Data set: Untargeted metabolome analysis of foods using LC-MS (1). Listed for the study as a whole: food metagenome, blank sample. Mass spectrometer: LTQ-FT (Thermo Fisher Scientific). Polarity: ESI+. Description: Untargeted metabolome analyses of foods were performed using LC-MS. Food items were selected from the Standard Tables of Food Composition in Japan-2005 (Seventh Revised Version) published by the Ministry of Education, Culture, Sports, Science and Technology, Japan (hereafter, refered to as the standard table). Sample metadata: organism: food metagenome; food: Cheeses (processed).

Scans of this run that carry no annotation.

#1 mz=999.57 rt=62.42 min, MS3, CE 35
511.387 ... 3
610.472 ... 8
628.473 ... 4
854.508 ... 9
882.512 ... 12
900.493 ... 100

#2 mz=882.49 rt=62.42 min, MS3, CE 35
493.349 ... 5
628.405 ... 8
656.285 ... 11
709.593 ... 13
725.471 ... 8
753.473 ... 33
771.568 ... 4
838.513 ... 5
854.480 ... 100

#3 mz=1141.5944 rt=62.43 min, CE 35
496.590 ... 32
516.179 ... 65
543.016 ... 41
637.500 ... 96
735.753 ... 61
801.845 ... 44
809.211 ... 58
948.845 ... 100
949.923 ... 49
1010.640 ... 37
1098.033 ... 68

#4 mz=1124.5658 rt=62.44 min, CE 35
324.897 ... 18
389.927 ... 14
425.453 ... 5
472.029 ... 7
491.255 ... 5
541.981 ... 10
543.489 ... 19
571.505 ... 20
649.896 ... 9
652.773 ... 8
692.644 ... 5
702.534 ... 12
736.135 ... 100
736.973 ... 6
787.191 ... 12
807.692 ... 7
846.762 ... 15
860.938 ... 5
960.187 ... 10
967.335 ... 7
1004.390 ... 15
1098.803 ... 5

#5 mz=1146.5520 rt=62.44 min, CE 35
628.443 ... 18
629.577 ... 4
656.355 ... 9
757.482 ... 24
758.457 ... 7
828.482 ... 11
829.548 ... 4
854.551 ... 40
855.608 ... 19
882.530 ... 100
883.521 ... 41
900.552 ... 13
901.626 ... 6
927.606 ... 5
928.568 ... 3
953.586 ... 19
954.609 ... 10
981.499 ... 20
982.526 ... 9
999.575 ... 96
1000.620 ... 52
1084.606 ... 3
1128.595 ... 8
1129.598 ... 6

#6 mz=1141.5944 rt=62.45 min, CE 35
326.042 ... 5
453.474 ... 5
491.236 ... 13
570.189 ... 7
598.359 ... 7
633.885 ... 8
725.433 ... 19
735.436 ... 100
746.746 ... 5
755.451 ... 5
787.667 ... 33
806.209 ... 6
826.724 ... 6
840.889 ... 8
850.632 ... 5
851.562 ... 19
858.475 ... 4
860.037 ... 14
860.655 ... 13
870.628 ... 7
897.217 ... 6
925.640 ... 4
959.328 ... 46
964.805 ... 4
969.703 ... 8
978.305 ... 8
979.646 ... 4
982.140 ... 9
997.383 ... 16
1000.439 ... 9
1072.628 ... 6
1082.594 ... 6
1087.833 ... 8
1123.911 ... 31
1124.516 ... 39
1128.635 ... 6

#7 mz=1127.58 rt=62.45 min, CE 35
453.500 ... 51
550.743 ... 35
644.806 ... 28
664.142 ... 18
692.403 ... 53
750.621 ... 22
788.925 ... 77
792.248 ... 49
807.594 ... 98
838.524 ... 100
898.461 ... 72
926.823 ... 11
934.172 ... 24
997.859 ... 37
1025.474 ... 31
1068.453 ... 34
1069.067 ... 62
1092.756 ... 23
1103.435 ... 29
1109.634 ... 19

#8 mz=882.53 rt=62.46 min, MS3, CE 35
493.354 ... 7
628.486 ... 10
656.432 ... 10
709.543 ... 14
725.472 ... 8
753.396 ... 40
754.390 ... 5
838.522 ... 4
854.543 ... 100
855.646 ... 4

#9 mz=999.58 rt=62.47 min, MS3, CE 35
511.379 ... 5
610.400 ... 5
628.548 ... 6
854.508 ... 10
882.521 ... 14
900.545 ... 100
901.631 ... 12

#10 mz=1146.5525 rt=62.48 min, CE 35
628.468 ... 20
629.552 ... 6
656.380 ... 9
757.450 ... 19
758.580 ... 8
828.517 ... 13
829.583 ... 4
854.518 ... 42
855.612 ... 19
882.508 ... 100
883.512 ... 45
900.531 ... 12
901.602 ... 6
927.583 ... 7
937.505 ... 3
953.522 ... 23
954.557 ... 11
981.539 ... 21
982.499 ... 10
999.566 ... 96
1000.568 ... 54
1128.631 ... 8
1129.613 ... 5

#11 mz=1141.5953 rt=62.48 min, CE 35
453.205 ... 10
525.527 ... 9
572.379 ... 10
606.050 ... 5
634.237 ... 6
644.385 ... 4
697.290 ... 3
725.389 ... 50
735.567 ... 100
743.375 ... 7
769.619 ... 9
781.198 ... 8
787.658 ... 20
794.233 ... 8
806.596 ... 33
808.412 ... 3
823.281 ... 11
846.339 ... 4
860.330 ... 4
877.460 ... 18
880.721 ... 13
905.611 ... 6
924.426 ... 4
925.139 ... 5
943.768 ... 11
959.493 ... 4
984.840 ... 14
997.119 ... 8
997.761 ... 17
1016.037 ... 10
1017.522 ... 8
1018.225 ... 12
1045.933 ... 12
1100.756 ... 4
1124.322 ... 71
1126.761 ... 11

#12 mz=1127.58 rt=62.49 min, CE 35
726.567 ... 31
737.573 ... 32
741.454 ... 13
742.662 ... 81
807.722 ... 40
820.880 ... 16
835.220 ... 14
863.389 ... 15
890.917 ... 48
898.563 ... 61
921.658 ... 26
941.111 ... 15
960.193 ... 27
1080.595 ... 76
1083.764 ... 100
1103.895 ... 40
1104.895 ... 18
1108.446 ... 9
1122.612 ... 19

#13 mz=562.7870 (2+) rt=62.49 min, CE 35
165.994 ... 5
318.968 ... 11
320.118 ... 4
390.103 ... 28
391.150 ... 13
392.191 ... 4
453.515 ... 4
480.590 ... 38
481.278 ... 13
491.348 ... 3
492.328 ... 3
570.400 ... 4
571.311 ... 6
635.043 ... 5
641.327 ... 3
735.564 ... 21
736.450 ... 39
737.454 ... 8
741.540 ... 3
806.396 ... 12
807.453 ... 38
808.524 ... 16
860.204 ... 6
861.306 ... 8
862.372 ... 5
906.592 ... 4
959.502 ... 30
960.359 ... 100
961.349 ... 41

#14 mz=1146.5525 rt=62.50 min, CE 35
628.439 ... 9
629.490 ... 10
656.374 ... 6
657.303 ... 8
754.411 ... 3
757.528 ... 12
758.460 ... 18
759.522 ... 5
828.487 ... 4
829.538 ... 12
854.553 ... 15
855.515 ... 38
856.567 ... 12
882.478 ... 29
883.480 ... 98
884.511 ... 26
900.699 ... 5
901.526 ... 12
902.653 ... 3
928.599 ... 5
929.702 ... 3
953.744 ... 6
954.586 ... 22
955.598 ... 5
981.547 ... 4
982.525 ... 25
983.531 ... 8
999.735 ... 26
1000.606 ... 100
1001.683 ... 33
1085.592 ... 4
1129.646 ... 10
1130.690 ... 7

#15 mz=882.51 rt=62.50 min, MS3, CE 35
493.382 ... 6
628.444 ... 10
656.313 ... 9
709.483 ... 16
725.497 ... 8
753.460 ... 35
754.516 ... 5
838.609 ... 3
854.512 ... 100
855.526 ... 4

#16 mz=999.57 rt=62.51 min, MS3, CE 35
610.464 ... 6
628.534 ... 5
656.340 ... 4
854.564 ... 7
882.452 ... 15
900.513 ... 100
901.653 ... 15
981.640 ... 4

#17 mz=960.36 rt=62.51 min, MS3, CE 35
326.292 ... 100
390.259 ... 36
425.144 ... 34
570.319 ... 87
571.395 ... 44
635.206 ... 11
642.422 ... 17
843.413 ... 25
860.561 ... 25
942.465 ... 50

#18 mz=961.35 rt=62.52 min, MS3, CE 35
326.160 ... 19
327.204 ... 9
390.442 ... 14
391.725 ... 14
400.248 ... 5
448.245 ... 9
471.036 ... 14
472.385 ... 5
487.185 ... 13
489.366 ... 9
500.615 ... 5
530.273 ... 13
541.991 ... 6
570.581 ... 66
571.351 ... 100
572.190 ... 28
572.975 ... 6
607.414 ... 7
620.529 ... 8
627.489 ... 6
634.353 ... 14
635.159 ... 59
636.198 ... 10
642.636 ... 6
643.408 ... 20
674.317 ... 16
715.838 ... 5
717.541 ... 8
860.416 ... 7
862.227 ... 39
932.234 ... 11
933.154 ... 11
933.764 ... 21
941.103 ... 15
942.512 ... 11
943.558 ... 32

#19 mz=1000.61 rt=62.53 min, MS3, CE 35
611.433 ... 8
629.542 ... 5
855.522 ... 13
883.491 ... 15
900.745 ... 22
901.539 ... 100
902.590 ... 11

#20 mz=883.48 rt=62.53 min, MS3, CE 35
628.355 ... 6
629.439 ... 8
657.473 ... 8
710.616 ... 11
726.511 ... 6
753.238 ... 4
754.430 ... 29
772.455 ... 3
839.517 ... 3
855.445 ... 100

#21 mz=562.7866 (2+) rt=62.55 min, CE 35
166.053 ... 6
319.127 ... 12
390.148 ... 25
453.277 ... 4
471.217 ... 4
480.146 ... 27
491.377 ... 5
570.350 ... 3
634.188 ... 6
641.358 ... 8
735.398 ... 42
740.521 ... 4
806.482 ... 40
860.288 ... 11
905.580 ... 4
959.303 ... 100

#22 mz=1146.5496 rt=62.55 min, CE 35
628.420 ... 18
629.512 ... 4
656.436 ... 8
757.503 ... 21
758.468 ... 7
828.510 ... 11
829.494 ... 4
854.523 ... 41
855.594 ... 24
882.549 ... 100
883.504 ... 42
900.512 ... 11
901.577 ... 7
927.563 ... 6
953.526 ... 18
954.693 ... 13
981.504 ... 20
982.627 ... 9
999.618 ... 95
1000.603 ... 45
1128.598 ... 8
1129.654 ... 6

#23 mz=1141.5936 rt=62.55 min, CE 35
491.403 ... 35
577.909 ... 14
695.466 ... 6
725.167 ... 37
725.909 ... 11
735.373 ... 100
737.628 ... 11
741.987 ... 13
769.560 ... 45
773.380 ... 20
786.575 ... 9
787.622 ... 10
806.641 ... 55
827.479 ... 22
863.668 ... 21
880.671 ... 7
959.217 ... 9
969.671 ... 6
979.502 ... 15
993.058 ... 12
997.349 ... 16
1012.367 ... 15
1015.373 ... 17
1072.720 ... 12
1090.671 ... 22
1100.666 ... 43
1123.094 ... 28
1124.329 ... 47
1126.932 ... 54
1133.148 ... 61

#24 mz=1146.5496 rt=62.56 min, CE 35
628.492 ... 10
629.503 ... 13
656.436 ... 5
657.389 ... 7
757.473 ... 7
758.480 ... 19
759.543 ... 5
828.541 ... 5
829.561 ... 11
854.557 ... 14
855.569 ... 39
856.521 ... 9
882.529 ... 28
883.528 ... 87
884.572 ... 23
900.683 ... 5
901.533 ... 10
928.648 ... 6
953.738 ... 5
954.589 ... 17
955.706 ... 7
981.686 ... 5
982.576 ... 20
983.529 ... 6
999.740 ... 29
1000.606 ... 100
1001.579 ... 31
1075.683 ... 4
1129.593 ... 11
1130.528 ... 6

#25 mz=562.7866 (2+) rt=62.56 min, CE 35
165.945 ... 8
167.085 ... 6
219.997 ... 5
319.052 ... 12
320.154 ... 8
321.244 ... 4
390.022 ... 23
391.119 ... 19
392.179 ... 5
454.100 ... 5
481.022 ... 45
481.944 ... 4
571.439 ... 4
572.350 ... 5
635.288 ... 4
641.257 ... 3
642.377 ... 3
643.443 ... 4
735.421 ... 10
736.379 ... 25
737.408 ... 33
806.406 ... 6
807.461 ... 26
808.438 ... 33
861.291 ... 11
862.217 ... 8
907.474 ... 5
959.740 ... 14
960.577 ... 48
961.387 ... 100
962.378 ... 12

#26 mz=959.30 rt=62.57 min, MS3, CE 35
318.974 ... 3
325.967 ... 13
390.021 ... 22
402.537 ... 3
425.306 ... 13
427.303 ... 4
453.401 ... 5
454.950 ... 7
471.222 ... 9
487.146 ... 8
542.328 ... 13
552.642 ... 5
570.304 ... 100
606.293 ... 3
634.208 ... 27
641.376 ... 26
644.423 ... 4
679.200 ... 4
697.396 ... 5
715.349 ... 19
740.239 ... 7
788.904 ... 4
817.285 ... 3
842.385 ... 5
844.534 ... 6
860.404 ... 18
888.364 ... 6
931.508 ... 27
941.630 ... 14

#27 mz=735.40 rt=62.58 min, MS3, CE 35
227.137 ... 10
326.211 ... 30
425.370 ... 5
453.294 ... 10
471.329 ... 25
491.259 ... 100
524.596 ... 3
542.300 ... 14
552.386 ... 4
570.321 ... 91
638.473 ... 5
717.587 ... 8

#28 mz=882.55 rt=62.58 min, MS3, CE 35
493.532 ... 5
628.459 ... 10
656.388 ... 9
709.422 ... 15
710.660 ... 5
725.525 ... 7
753.396 ... 32
754.412 ... 6
854.525 ... 100
855.603 ... 8

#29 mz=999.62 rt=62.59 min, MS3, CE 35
511.332 ... 3
610.381 ... 8
628.523 ... 4
656.409 ... 4
854.548 ... 10
882.473 ... 16
900.497 ... 100
901.499 ... 19

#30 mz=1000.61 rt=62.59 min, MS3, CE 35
611.388 ... 4
629.400 ... 5
855.489 ... 13
882.528 ... 3
883.534 ... 13
900.714 ... 18
901.573 ... 100
902.655 ... 11

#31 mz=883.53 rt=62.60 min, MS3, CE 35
493.379 ... 4
494.377 ... 4
628.391 ... 5
629.465 ... 8
657.357 ... 6
710.539 ... 10
711.601 ... 3
726.506 ... 9
753.403 ... 8
754.527 ... 23
755.502 ... 4
772.459 ... 5
839.532 ... 5
855.516 ... 100

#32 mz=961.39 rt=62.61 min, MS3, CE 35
274.307 ... 12
291.341 ... 7
326.098 ... 5
390.045 ... 25
391.265 ... 35
425.342 ... 28
428.495 ... 10
461.288 ... 6
465.689 ... 11
473.642 ... 9
488.535 ... 8
502.159 ... 20
542.273 ... 9
570.585 ... 100
571.397 ... 75
572.341 ... 54
588.286 ... 8
632.871 ... 18
633.957 ... 6
634.557 ... 16
635.676 ... 31
636.371 ... 38
641.873 ... 38
642.500 ... 25
643.274 ... 35
645.431 ... 8
698.526 ... 13
716.319 ... 26
738.562 ... 5
742.948 ... 15
861.844 ... 16
862.539 ... 8
898.475 ... 22
932.583 ... 7
933.403 ... 58
943.576 ... 64

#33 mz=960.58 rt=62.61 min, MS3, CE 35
325.978 ... 10
348.369 ... 9
391.267 ... 5
401.768 ... 11
426.189 ... 16
471.366 ... 24
472.470 ... 26
487.050 ... 8
490.319 ... 5
542.411 ... 8
552.381 ... 6
570.295 ... 100
571.322 ... 46
634.339 ... 21
635.201 ... 27
641.886 ... 26
642.522 ... 30
674.437 ... 11
675.054 ... 8
716.270 ... 10
774.528 ... 4
790.662 ... 8
861.634 ... 16
932.450 ... 29

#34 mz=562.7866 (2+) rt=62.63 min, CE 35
165.993 ... 5
319.080 ... 10
390.082 ... 27
453.265 ... 5
471.227 ... 5
480.166 ... 20
570.363 ... 7
634.240 ... 5
641.382 ... 5
717.507 ... 4
735.412 ... 44
740.451 ... 4
806.376 ... 43
860.197 ... 10
905.479 ... 3
959.253 ... 100

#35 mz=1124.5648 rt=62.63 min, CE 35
668.084 ... 38
700.666 ... 33
706.432 ... 36
790.891 ... 26
807.360 ... 26
827.227 ... 25
858.970 ... 44
880.632 ... 26
908.530 ... 29
992.263 ... 18
1032.392 ... 33
1056.363 ... 48
1069.378 ... 30
1076.819 ... 13
1078.069 ... 100
1089.370 ... 39

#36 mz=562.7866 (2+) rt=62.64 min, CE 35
166.052 ... 7
319.023 ... 16
390.122 ... 35
453.405 ... 7
471.344 ... 4
480.278 ... 40
491.306 ... 5
570.307 ... 6
634.136 ... 5
641.367 ... 6
735.361 ... 45
736.384 ... 7
740.444 ... 4
806.399 ... 54
807.532 ... 13
860.186 ... 11
905.421 ... 4
959.262 ... 100
960.341 ... 25

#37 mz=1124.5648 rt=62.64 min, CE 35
491.254 ... 11
557.736 ... 3
570.315 ... 19
633.566 ... 12
735.476 ... 100
771.726 ... 9
806.521 ... 37
889.258 ... 12
930.970 ... 17
959.075 ... 38
968.792 ... 21
1027.387 ... 19
1028.485 ... 27
1047.595 ... 10
1106.245 ... 19
1116.816 ... 12

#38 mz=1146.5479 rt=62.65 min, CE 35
611.415 ... 3
628.467 ... 13
629.437 ... 13
630.362 ... 3
657.518 ... 9
753.706 ... 3
754.562 ... 3
757.480 ... 8
758.455 ... 21
759.466 ... 5
828.670 ... 6
829.531 ... 11
830.411 ... 4
854.506 ... 12
855.514 ... 49
856.591 ... 14
882.654 ... 48
883.525 ... 97
884.531 ... 32
900.585 ... 4
901.475 ... 14
902.557 ... 5
928.356 ... 9
953.466 ... 6
954.503 ... 21
955.547 ... 6
981.502 ... 6
982.530 ... 34
983.677 ... 8
999.782 ... 28
1000.616 ... 100
1001.625 ... 38
1075.706 ... 4
1085.548 ... 4
1129.660 ... 14
1130.676 ... 5

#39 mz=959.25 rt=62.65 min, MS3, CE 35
319.237 ... 10
326.304 ... 57
377.101 ... 11
390.160 ... 99
471.385 ... 22
483.969 ... 23
487.451 ... 14
529.051 ... 10
542.498 ... 5
547.609 ... 17
570.420 ... 68
634.244 ... 47
641.298 ... 27
687.823 ... 6
692.148 ... 22
697.278 ... 10
715.367 ... 18
746.521 ... 20
814.661 ... 16
817.740 ... 19
834.404 ... 5
842.592 ... 10
859.760 ... 28
860.533 ... 23
923.772 ... 5
931.575 ... 100
941.450 ... 87

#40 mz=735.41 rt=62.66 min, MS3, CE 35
227.067 ... 10
326.204 ... 39
425.225 ... 14
453.123 ... 8
471.473 ... 5
473.409 ... 5
491.308 ... 100
491.994 ... 4
542.321 ... 6
552.180 ... 3
570.396 ... 100
638.344 ... 5
